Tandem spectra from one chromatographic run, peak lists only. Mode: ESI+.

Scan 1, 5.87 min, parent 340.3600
340.357 100
88.076 20
331.229 4
57.070 3
115.964 3

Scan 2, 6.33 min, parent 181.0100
116.972 100
139.988 89
140.996 18
98.961 9
164.082 6
125.972 6
140.082 5
117.981 4
57.935 4
141.066 3

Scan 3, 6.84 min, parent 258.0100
87.977 100
104.008 76
190.020 25
147.014 17
80.948 12
90.977 9
105.004 8
148.009 5

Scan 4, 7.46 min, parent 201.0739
90.977 100
201.073 60
184.045 7
128.143 6
161.069 5
161.082 4

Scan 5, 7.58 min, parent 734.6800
226.952 100
158.964 48
90.977 37
184.073 23
59.050 12
362.924 8
355.002 7
510.688 6
316.136 6
608.916 6
304.118 6
159.933 6
337.237 6
162.154 6
181.087 5
158.828 5

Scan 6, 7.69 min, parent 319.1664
319.167 100
184.889 11
90.977 6
213.114 2
182.895 2
252.878 1
82.945 1
278.140 1
221.920 1
237.113 1
80.948 1

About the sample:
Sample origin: Homo sapiens
Instrument: Q Exactive
Sample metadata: material: feces; method: C18 reverse phase, positive ESI, Q Exactive; extract: ethanol-water (9:1); time: day 4
Keywords: SEED, untargeted metabolomics, fecal
